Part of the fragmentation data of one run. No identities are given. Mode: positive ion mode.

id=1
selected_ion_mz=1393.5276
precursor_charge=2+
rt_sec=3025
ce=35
|m/z (Th)|int|
|:-:|:-:|
|1623.7407|24|
|1861.2391|53|
|1873.3118|32|
|1880.1835|59|
|1889.1384|23|
|1917.9183|91|
|1930.9828|200|
|1935.1741|194|
|1938.6975|30|
|1947.0927|22|
|1948.0427|39|
|1949.1365|37|
|1951.3113|26|
|1952.6736|999|
|1956.0470|84|
|1957.4218|564|
|1959.6432|118|
|1963.1801|35|
|1967.4144|28|
|1969.5616|23|
|1974.8326|81|
|1980.1047|32|
|1986.3915|269|
|1989.0121|147|
|1990.1262|78|
|1991.1422|105|
|1992.6241|169|
|1993.5348|54|

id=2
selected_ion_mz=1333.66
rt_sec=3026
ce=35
|m/z (Th)|int|
|:-:|:-:|
|708.8291|560|
|980.3949|325|
|1039.5647|380|
|1110.5676|392|
|1262.8070|999|
|1285.7448|240|
|1293.2230|802|

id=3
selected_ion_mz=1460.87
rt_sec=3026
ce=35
|m/z (Th)|int|
|:-:|:-:|
|570.8157|422|
|776.9619|156|
|852.4065|130|
|992.6270|177|
|1063.8120|409|
|1072.8861|403|
|1133.8142|418|
|1163.8752|999|
|1315.9119|382|
|1348.8015|421|
|1361.7826|670|
|1394.8154|305|
|1433.1163|563|
|1443.4634|169|

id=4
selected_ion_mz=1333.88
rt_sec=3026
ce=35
|m/z (Th)|int|
|:-:|:-:|
|423.0739|201|
|501.8900|340|
|517.2852|340|
|892.7231|683|
|909.0720|422|
|963.3491|200|
|980.6139|246|
|1026.5015|124|
|1043.6018|999|
|1111.5247|416|
|1243.3794|569|
|1315.3445|959|
|1315.9771|334|

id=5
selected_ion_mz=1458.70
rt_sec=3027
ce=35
|m/z (Th)|int|
|:-:|:-:|
|445.2566|159|
|467.5285|273|
|621.4877|123|
|622.3004|122|
|708.2551|306|
|930.7131|71|
|1078.9907|270|
|1247.0685|183|
|1313.0824|821|
|1344.6899|410|
|1346.0521|298|
|1362.6996|101|
|1439.8458|209|
|1441.0338|115|
|1443.5350|999|

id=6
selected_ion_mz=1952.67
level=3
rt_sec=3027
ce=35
|m/z (Th)|int|
|:-:|:-:|
|1077.8923|22|
|1660.6948|58|
|1663.2695|30|
|1814.6807|48|
|1832.7522|34|
|1863.5259|56|
|1864.7017|101|
|1866.4934|57|
|1874.1760|72|
|1882.3230|480|
|1897.0129|71|
|1901.4285|72|
|1910.8640|61|
|1921.0938|28|
|1925.9075|52|
|1930.9397|68|
|1931.7773|42|
|1934.8042|40|
|1941.6091|56|
|1942.5593|999|
|1943.9199|560|
|1946.6506|930|
|1947.6750|298|
|1949.4517|69|

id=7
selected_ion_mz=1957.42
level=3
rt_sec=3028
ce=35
|m/z (Th)|int|
|:-:|:-:|
|1565.0500|30|
|1816.2031|23|
|1843.8328|45|
|1895.5823|51|
|1899.5542|63|
|1901.9539|999|
|1910.3010|76|
|1912.5525|339|
|1915.8049|126|
|1926.0828|69|
|1929.0464|41|
|1931.6443|21|
|1935.6819|28|
|1939.3274|622|
|1944.1990|88|
|1944.8347|32|
|1950.8992|98|

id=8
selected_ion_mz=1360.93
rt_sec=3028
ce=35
|m/z (Th)|int|
|:-:|:-:|
|475.1091|125|
|514.2877|167|
|605.2281|302|
|722.7577|117|
|830.8742|224|
|831.5671|334|
|839.5133|210|
|877.5297|333|
|1152.7711|83|
|1247.8092|999|
|1330.5018|507|

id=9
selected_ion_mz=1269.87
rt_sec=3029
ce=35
|m/z (Th)|int|
|:-:|:-:|
|446.5345|999|
|678.7984|237|
|1050.3530|552|
|1177.9482|263|
|1196.2363|663|
|1252.1565|208|

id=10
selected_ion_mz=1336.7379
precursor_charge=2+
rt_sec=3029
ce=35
|m/z (Th)|int|
|:-:|:-:|
|1311.6949|38|
|1634.5541|30|
|1896.5764|65|
|1911.3119|192|
|1917.7235|302|
|1919.5852|45|
|1923.9117|172|
|1927.1448|95|
|1932.9288|40|
|1936.6844|204|
|1941.4347|32|
|1942.6752|235|
|1946.6619|72|
|1947.6873|48|
|1949.1838|39|
|1952.5421|38|
|1953.5369|82|
|1955.2570|30|
|1971.0021|128|
|1973.1500|147|
|1974.2877|54|
|1977.1635|442|
|1981.9231|999|
|1983.2579|172|
|1990.0208|37|
|1991.6591|29|
|1993.1180|75|
|1996.7684|137|

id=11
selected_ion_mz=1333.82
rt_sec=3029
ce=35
|m/z (Th)|int|
|:-:|:-:|
|374.7809|279|
|604.3951|565|
|911.3385|308|
|927.2786|257|
|984.7666|265|
|1006.7693|999|
|1297.0344|619|

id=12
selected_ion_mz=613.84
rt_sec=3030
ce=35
|m/z (Th)|int|
|:-:|:-:|
|310.2559|110|
|390.3431|101|
|392.2102|282|
|433.4283|154|
|437.5102|504|
|439.4846|258|
|456.8016|329|
|463.3217|372|
|483.0838|240|
|517.3157|480|
|521.6125|897|
|549.9370|999|
|567.2823|134|
|585.5972|119|
|596.4988|625|
|605.0721|679|

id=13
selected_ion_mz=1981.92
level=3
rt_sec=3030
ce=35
|m/z (Th)|int|
|:-:|:-:|
|1772.9302|49|
|1798.0232|149|
|1817.9697|44|
|1871.8276|71|
|1884.3838|70|
|1892.0164|190|
|1897.2034|49|
|1912.0037|706|
|1918.7644|82|
|1921.7246|67|
|1922.8711|159|
|1928.4646|61|
|1935.7087|114|
|1936.5664|399|
|1945.2383|999|
|1946.4783|575|
|1949.2117|55|
|1949.9399|541|
|1951.0588|38|
|1952.8440|893|
|1961.2405|825|
|1966.6633|54|
|1970.7290|261|
|1973.5486|47|
|1974.2063|158|
|1975.4514|42|
|1978.1311|60|
|1979.5532|146|

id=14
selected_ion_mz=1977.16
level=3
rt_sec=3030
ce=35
|m/z (Th)|int|
|:-:|:-:|
|1783.8799|35|
|1870.5576|78|
|1884.2830|24|
|1892.5706|73|
|1916.9983|24|
|1918.4849|27|
|1926.4875|58|
|1928.9114|999|
|1932.3765|38|
|1940.8960|35|
|1948.2734|26|
|1955.7039|616|
|1971.4827|154|
|1972.4988|386|

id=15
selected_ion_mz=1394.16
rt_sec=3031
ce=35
|m/z (Th)|int|
|:-:|:-:|
|718.3249|449|
|797.7845|319|
|906.6606|290|
|917.5537|420|
|1058.2172|301|
|1141.1606|917|
|1149.2032|166|
|1225.3992|614|
|1268.3917|999|

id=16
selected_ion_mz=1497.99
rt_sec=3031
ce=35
|m/z (Th)|int|
|:-:|:-:|
|618.3304|401|
|702.5876|476|
|723.5833|999|
|745.4828|178|
|989.8826|521|
|1159.5586|299|
|1474.0345|633|

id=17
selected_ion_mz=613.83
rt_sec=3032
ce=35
|m/z (Th)|int|
|:-:|:-:|
|210.9140|81|
|226.0614|255|
|313.1248|94|
|325.2620|59|
|367.3612|58|
|450.7869|235|
|585.6399|201|
|586.5500|165|
|594.3161|112|
|595.3185|999|
|596.1302|172|
|604.9858|139|

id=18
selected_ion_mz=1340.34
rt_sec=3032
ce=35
|m/z (Th)|int|
|:-:|:-:|
|596.7195|280|
|888.7039|128|
|1141.1631|336|
|1243.6486|180|
|1259.9585|179|
|1274.2374|567|
|1278.4567|166|
|1288.7979|999|

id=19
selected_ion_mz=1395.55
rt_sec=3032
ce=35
|m/z (Th)|int|
|:-:|:-:|
|691.3185|265|
|958.9890|140|
|1143.7460|778|
|1154.6664|234|
|1267.8505|155|
|1290.1702|422|
|1294.2312|881|
|1312.0001|375|
|1359.7327|569|
|1363.4302|218|
|1378.0515|494|
|1379.5042|600|
|1391.9431|999|

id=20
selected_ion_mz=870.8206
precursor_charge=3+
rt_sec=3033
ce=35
|m/z (Th)|int|
|:-:|:-:|
|533.4097|55|
|750.2036|70|
|1172.2350|52|
|1800.2213|108|
|1828.2101|136|
|1851.0258|77|
|1874.5900|138|
|1898.3788|320|
|1912.0050|518|
|1935.8700|66|
|1937.4222|196|
|1940.2361|98|
|1942.4381|142|
|1947.0065|78|
|1959.5074|130|
|1961.9972|127|
|1967.4747|61|
|1972.2938|612|
|1978.6487|172|
|1980.3826|125|
|1983.8087|185|
|1985.3207|135|
|1987.2921|293|
|1989.6111|320|
|1990.4143|368|
|1991.1814|151|
|1992.0237|999|
|1993.5017|87|

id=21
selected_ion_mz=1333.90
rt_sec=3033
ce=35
|m/z (Th)|int|
|:-:|:-:|
|554.2268|356|
|636.7128|146|
|653.5080|262|
|803.5121|100|
|849.1981|183|
|963.5022|77|
|980.9554|655|
|1081.7139|999|
|1097.6820|405|
|1152.8690|602|
|1161.9058|303|
|1226.4475|147|
|1273.5514|192|
|1299.7661|245|
|1302.6891|123|
|1311.0485|509|
|1315.7997|287|

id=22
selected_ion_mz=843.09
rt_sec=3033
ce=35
|m/z (Th)|int|
|:-:|:-:|
|363.1926|128|
|453.1246|128|
|466.4122|257|
|538.5022|285|
|600.0761|388|
|614.4976|85|
|627.3209|283|
|633.0317|219|
|636.6551|162|
|653.7841|400|
|674.4973|250|
|677.5024|136|
|680.5623|387|
|684.9658|999|
|710.7202|706|
|729.2256|291|
|736.4913|111|
|815.6577|707|
|825.9432|283|

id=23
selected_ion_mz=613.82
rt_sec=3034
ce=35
|m/z (Th)|int|
|:-:|:-:|
|296.3041|340|
|314.2186|113|
|354.4222|208|
|451.1653|739|
|484.4567|113|
|523.2929|204|
|538.0688|428|
|539.2120|277|
|583.7667|439|
|585.3777|113|
|595.6868|999|
|596.6385|344|

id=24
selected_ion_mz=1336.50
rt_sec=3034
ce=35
|m/z (Th)|int|
|:-:|:-:|
|525.1860|121|
|537.4907|242|
|637.2898|239|
|646.6088|222|
|1000.6030|240|
|1125.9495|415|
|1265.9447|200|
|1277.8292|260|
|1295.5771|230|
|1296.2104|107|
|1298.6664|772|
|1300.4792|419|
|1313.5328|999|
|1314.2432|514|
|1314.9016|610|
|1318.0015|784|
|1319.0930|529|
|1323.9467|616|

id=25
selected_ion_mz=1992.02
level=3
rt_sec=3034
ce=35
|m/z (Th)|int|
|:-:|:-:|
|1869.7703|97|
|1871.9138|35|
|1890.4873|29|
|1893.2520|44|
|1904.6980|269|
|1911.0403|52|
|1914.9519|26|
|1919.6902|80|
|1937.0950|39|
|1946.3076|23|
|1953.2356|103|
|1956.0879|144|
|1966.1885|34|
|1975.7219|329|
|1980.0100|31|
|1981.3440|999|
|1983.1621|77|
|1987.7410|186|
|1988.8242|190|

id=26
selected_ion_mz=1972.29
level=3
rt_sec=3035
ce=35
|m/z (Th)|int|
|:-:|:-:|
|1632.8291|34|
|1830.3643|29|
|1840.6953|78|
|1878.6484|493|
|1894.5554|227|
|1906.9187|256|
|1911.3462|79|
|1911.9675|84|
|1912.5825|28|
|1917.6733|35|
|1922.4702|999|
|1925.0391|254|
|1926.3882|118|
|1933.4792|26|
|1936.6711|91|
|1942.3777|55|
|1943.4548|38|
|1957.2554|138|
|1959.0615|29|
|1961.8616|43|
|1962.8440|936|

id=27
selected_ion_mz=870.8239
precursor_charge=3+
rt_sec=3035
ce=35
|m/z (Th)|int|
|:-:|:-:|
|635.2712|94|
|653.2930|340|
|840.7692|77|
|842.8835|186|
|926.6596|158|
|979.5807|366|
|1032.5912|183|
|1033.5502|85|
|1125.0547|95|
|1134.0989|203|
|1614.9459|75|
|1843.0941|60|
|1881.5067|58|
|1914.8586|75|
|1922.6101|232|
|1934.0519|115|
|1937.2396|124|
|1949.0374|126|
|1959.8988|76|
|1961.0206|99|
|1970.9801|58|
|1975.1910|999|
|1979.9420|60|
|1981.0199|238|
|1986.9506|665|
|1988.3054|736|
|1990.2350|111|
|1997.3214|137|

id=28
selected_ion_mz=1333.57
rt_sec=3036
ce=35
|m/z (Th)|int|
|:-:|:-:|
|617.4109|325|
|824.8733|198|
|877.0597|204|
|926.4475|286|
|944.4618|148|
|980.5325|190|
|981.1422|589|
|1043.5734|557|
|1044.4934|218|
|1058.7083|625|
|1061.6180|596|
|1128.9288|999|
|1152.5928|779|
|1176.5442|503|
|1201.4572|736|
|1269.1418|246|
|1272.2007|254|
|1315.6661|538|

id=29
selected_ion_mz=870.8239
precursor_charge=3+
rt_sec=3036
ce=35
|m/z (Th)|int|
|:-:|:-:|
|979.7300|24|
|1756.9950|29|
|1768.7042|20|
|1848.6761|24|
|1856.9397|111|
|1872.4938|25|
|1879.1486|41|
|1916.2584|28|
|1919.2133|696|
|1925.7932|21|
|1930.0544|127|
|1936.7028|137|
|1944.5919|268|
|1949.9373|28|
|1950.7971|24|
|1958.4279|76|
|1959.2582|999|
|1965.7654|41|
|1967.6667|270|
|1977.2703|374|
|1982.0468|27|
|1984.2906|21|
|1990.5789|75|
|1996.5256|224|
|1998.7841|64|

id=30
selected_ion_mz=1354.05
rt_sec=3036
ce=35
|m/z (Th)|int|
|:-:|:-:|
|541.4253|231|
|725.2611|483|
|757.5203|503|
|830.1144|652|
|957.5441|627|
|1191.7150|171|
|1209.2793|317|
|1245.8186|222|
|1318.0780|999|
|1326.0923|284|

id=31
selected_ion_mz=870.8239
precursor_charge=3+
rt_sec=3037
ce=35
|m/z (Th)|int|
|:-:|:-:|
|1248.4644|67|
|1685.5935|64|
|1800.2288|267|
|1818.1381|546|
|1832.3492|81|
|1870.9442|68|
|1871.6744|90|
|1908.3885|460|
|1916.5145|210|
|1918.8351|472|
|1921.7919|999|
|1922.9191|234|
|1933.9186|736|
|1938.4396|158|
|1941.8868|129|
|1946.0834|589|
|1948.8344|98|
|1949.7839|696|
|1958.0184|236|
|1959.1974|281|
|1962.5302|212|
|1970.0641|93|
|1975.7098|136|
|1990.4534|330|
|1992.0111|83|
|1992.6862|68|
|1995.9197|149|
|1996.6254|93|

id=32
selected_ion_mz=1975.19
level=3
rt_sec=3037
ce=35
|m/z (Th)|int|
|:-:|:-:|
|1205.8945|49|
|1717.2043|66|
|1739.7781|69|
|1793.3003|743|
|1887.9170|104|
|1891.0295|64|
|1895.2573|110|
|1896.8098|300|
|1899.6501|69|
|1907.4182|883|
|1912.4500|205|
|1913.5601|68|
|1921.6150|553|
|1927.8396|104|
|1937.5220|386|
|1941.4521|451|
|1942.2839|83|
|1944.0627|55|
|1945.6545|999|
|1946.8523|192|
|1949.1807|731|
|1956.1936|254|
|1963.1294|133|
|1964.6997|440|
|1965.3411|80|
|1970.2056|855|
|1971.2493|92|
|1972.7673|144|

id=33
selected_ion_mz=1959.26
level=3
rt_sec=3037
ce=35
|m/z (Th)|int|
|:-:|:-:|
|565.4471|38|
|1088.2419|82|
|1270.9470|45|
|1765.4863|129|
|1780.3855|42|
|1800.0818|125|
|1807.9653|33|
|1816.8906|74|
|1826.2119|41|
|1849.3706|999|
|1866.6282|37|
|1874.3347|116|
|1879.4451|59|
|1881.0403|138|
|1895.5183|42|
|1896.5298|75|
|1905.2437|89|
|1909.2937|38|
|1933.9075|79|
|1936.2654|395|
|1940.8918|55|
|1942.8135|49|
|1944.9307|57|
|1945.7769|153|
|1947.5312|152|
|1950.4421|59|
|1952.1519|306|
|1956.9421|260|

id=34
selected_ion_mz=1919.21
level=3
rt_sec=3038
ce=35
|m/z (Th)|int|
|:-:|:-:|
|1882.8762|98|
|1886.7839|25|
|1895.1440|55|
|1912.8264|999|

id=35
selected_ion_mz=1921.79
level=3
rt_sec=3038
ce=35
|m/z (Th)|int|
|:-:|:-:|
|1450.1489|134|
|1644.6521|999|
|1726.7112|30|
|1759.4778|94|
|1779.9368|54|
|1782.2825|95|
|1787.7747|106|
|1797.2329|126|
|1811.8469|85|
|1812.4626|30|
|1815.5383|69|
|1834.6824|479|
|1848.0466|73|
|1851.6016|61|
|1853.6189|54|
|1855.6406|539|
|1856.3027|35|
|1858.6030|162|
|1866.8835|739|
|1869.7554|134|
|1872.2761|36|
|1877.4912|105|
|1899.6172|372|
|1903.4966|25|
|1907.3000|743|
|1917.3110|28|
|1918.1975|51|
|1919.7310|70|

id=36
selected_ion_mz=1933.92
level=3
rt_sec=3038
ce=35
|m/z (Th)|int|
|:-:|:-:|
|1690.1318|36|
|1731.4163|429|
|1866.7043|52|
|1874.5708|34|
|1880.0208|159|
|1893.0037|999|
|1901.4575|229|
|1910.7878|24|
|1912.9773|53|
|1915.0415|206|
|1918.2361|79|
|1921.5310|35|
|1922.3762|162|
|1924.0830|100|
|1929.3086|46|

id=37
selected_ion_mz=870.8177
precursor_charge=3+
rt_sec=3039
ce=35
|m/z (Th)|int|
|:-:|:-:|
|1792.2650|29|
|1797.4105|98|
|1839.1705|31|
|1847.7073|58|
|1892.6818|54|
|1904.1727|72|
|1923.2416|24|
|1945.0442|36|
|1949.2206|26|
|1952.5956|28|
|1962.0417|197|
|1964.2424|61|
|1967.1324|277|
|1969.4161|62|
|1970.2316|94|
|1972.1505|89|
|1978.5326|30|
|1983.4774|26|
|1984.8069|182|
|1987.8256|288|
|1988.6038|28|
|1990.6210|46|
|1994.4254|60|
|1995.0988|417|
|1996.0804|163|
|1996.8324|60|
|1997.5609|28|
|1998.7570|999|

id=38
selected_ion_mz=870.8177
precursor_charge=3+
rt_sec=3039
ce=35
|m/z (Th)|int|
|:-:|:-:|
|653.5527|87|
|1851.7723|999|
|1877.4122|337|
|1887.4382|60|
|1892.9156|567|
|1901.9049|83|
|1908.7875|242|
|1912.2882|65|
|1922.6178|63|
|1925.4861|813|
|1931.1432|102|
|1938.4086|70|
|1945.1871|269|
|1953.0341|63|
|1955.8854|133|
|1957.5129|245|
|1958.3118|306|
|1971.5442|256|
|1974.9940|299|
|1977.1287|81|
|1979.2186|199|
|1981.0848|539|
|1990.4579|303|
|1995.0851|291|
|1996.3607|801|
|1997.3846|254|
|1998.4871|370|
|1999.8463|107|

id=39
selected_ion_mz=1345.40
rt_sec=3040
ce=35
|m/z (Th)|int|
|:-:|:-:|
|847.4447|188|
|1039.5243|999|
|1041.1814|205|
|1137.0642|292|
|1170.6011|304|
|1228.0508|389|
|1300.7631|379|
|1322.8083|546|
|1326.6532|394|
|1327.5754|408|
|1328.8876|396|

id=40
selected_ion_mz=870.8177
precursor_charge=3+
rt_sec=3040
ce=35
|m/z (Th)|int|
|:-:|:-:|
|1871.2800|72|
|1880.4603|35|
|1898.9230|142|
|1900.4977|42|
|1913.2927|30|
|1914.0779|57|
|1935.0364|47|
|1945.5486|58|
|1972.5120|30|
|1975.0421|27|
|1980.6666|355|
|1986.4999|311|
|1988.7682|999|
|1992.9901|24|
|1995.5730|41|
|1997.1389|24|
|1998.3137|21|
|1999.2462|262|

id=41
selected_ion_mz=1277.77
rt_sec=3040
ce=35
|m/z (Th)|int|
|:-:|:-:|
|364.2930|239|
|648.5551|267|
|939.2622|601|
|1052.6124|386|
|1078.9977|193|
|1166.8389|999|

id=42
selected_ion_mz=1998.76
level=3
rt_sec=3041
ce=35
|m/z (Th)|int|
|:-:|:-:|
|1794.4580|39|
|1894.6941|40|
|1903.4617|34|
|1909.3191|233|
|1923.2268|23|
|1929.6575|24|
|1934.7234|109|
|1943.8499|29|
|1945.7134|73|
|1956.6106|31|
|1960.9529|461|
|1963.5881|135|
|1967.3977|27|
|1977.7727|21|
|1982.2175|51|
|1983.1667|341|
|1988.1125|35|
|1990.3499|999|
|1996.2671|31|

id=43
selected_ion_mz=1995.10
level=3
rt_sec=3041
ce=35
|m/z (Th)|int|
|:-:|:-:|
|1720.3501|141|
|1840.2598|971|
|1853.5476|232|
|1860.1182|100|
|1887.2732|132|
|1903.0603|96|
|1907.2649|66|
|1921.1672|81|
|1924.2585|216|
|1929.6816|82|
|1931.4182|90|
|1932.2747|695|
|1941.0403|160|
|1944.3586|70|
|1952.7266|586|
|1957.3110|999|
|1963.0515|77|
|1965.2222|111|
|1966.0544|651|
|1968.1133|360|
|1974.2649|687|
|1976.9900|208|
|1980.4368|471|
|1982.1914|97|
|1987.2507|438|
|1989.9324|319|
|1991.8811|84|
|1993.2258|223|

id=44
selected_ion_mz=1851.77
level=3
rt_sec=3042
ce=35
|m/z (Th)|int|
|:-:|:-:|
|759.0524|83|
|1791.3857|360|
|1809.9596|779|
|1820.5289|239|
|1838.3162|66|
|1842.3978|25|
|1846.4725|23|
|1847.2174|75|
|1848.2576|999|

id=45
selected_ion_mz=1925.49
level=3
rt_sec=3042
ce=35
|m/z (Th)|int|
|:-:|:-:|
|528.1607|53|
|962.0314|121|
|1272.7708|149|
|1441.7380|53|
|1626.4841|36|
|1649.3870|359|
|1689.0471|89|
|1716.5176|119|
|1743.4229|36|
|1794.2112|53|
|1811.9524|41|
|1818.6091|307|
|1831.2598|81|
|1839.3884|546|
|1852.7756|503|
|1858.4480|56|
|1864.4390|612|
|1866.3308|160|
|1878.5706|51|
|1889.4548|50|
|1895.3896|37|
|1900.1448|59|
|1902.2600|53|
|1907.3533|197|
|1912.0002|148|
|1914.8091|289|
|1920.3855|253|
|1921.4490|999|

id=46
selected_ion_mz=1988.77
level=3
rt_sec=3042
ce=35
|m/z (Th)|int|
|:-:|:-:|
|1779.4236|147|
|1816.7427|131|
|1842.9575|999|
|1857.5632|348|
|1884.7419|141|
|1886.5640|108|
|1895.6965|347|
|1909.7844|252|
|1913.3010|294|
|1917.4868|141|
|1919.5796|159|
|1922.3127|215|
|1928.0938|125|
|1931.3542|156|
|1939.7683|139|
|1944.5593|106|
|1948.9741|451|
|1950.6367|855|
|1956.7410|450|
|1963.0281|214|
|1966.4578|388|
|1973.0596|196|
|1975.2048|506|
|1976.9568|266|
|1979.3945|958|
|1982.9810|279|
|1984.2361|516|
|1987.1045|193|

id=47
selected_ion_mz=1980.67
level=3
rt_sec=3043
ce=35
|m/z (Th)|int|
|:-:|:-:|
|1752.6511|38|
|1845.8320|23|
|1848.2444|53|
|1857.3706|65|
|1860.4263|41|
|1894.1272|23|
|1901.1062|25|
|1902.2678|36|
|1908.1729|30|
|1912.9255|36|
|1922.8188|120|
|1928.2322|30|
|1929.1453|78|
|1930.3083|999|
|1932.9011|357|
|1935.7598|28|
|1938.1101|193|
|1939.9968|25|
|1941.6868|193|
|1943.2883|20|
|1951.8267|705|
|1953.1482|135|
|1955.0823|29|
|1962.1560|36|
|1966.5205|69|
|1970.8406|103|
|1972.3992|62|

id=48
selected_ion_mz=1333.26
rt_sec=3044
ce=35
|m/z (Th)|int|
|:-:|:-:|
|960.7198|824|
|980.7062|309|
|1170.1670|765|
|1243.0502|999|
|1299.6956|159|

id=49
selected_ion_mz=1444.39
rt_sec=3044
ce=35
|m/z (Th)|int|
|:-:|:-:|
|418.7085|412|
|919.2629|494|
|920.6167|235|
|931.7960|275|
|1059.7142|175|
|1235.2473|478|
|1293.8557|210|
|1421.8245|477|
|1426.7407|999|
|1430.0696|243|

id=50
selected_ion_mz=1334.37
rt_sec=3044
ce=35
|m/z (Th)|int|
|:-:|:-:|
|411.9042|999|
|486.5244|205|
|635.0121|782|
|713.6479|252|
|981.4758|139|
|1011.9015|195|
|1089.2500|195|
|1090.8381|420|
|1153.2089|236|
|1159.9598|681|
|1197.7329|263|
|1262.7784|307|
|1294.3704|289|
|1295.0790|169|
|1306.3613|191|

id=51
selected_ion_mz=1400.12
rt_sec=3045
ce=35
|m/z (Th)|int|
|:-:|:-:|
|727.3659|419|
|964.4048|579|
|1019.2106|888|
|1029.3864|999|
|1337.5692|427|
|1342.6697|175|
|1354.7660|350|

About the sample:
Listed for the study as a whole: food metagenome, blank sample
Acquired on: LTQ-FT (Thermo Fisher Scientific)
Sample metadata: organism: food metagenome; food: Bread
Title: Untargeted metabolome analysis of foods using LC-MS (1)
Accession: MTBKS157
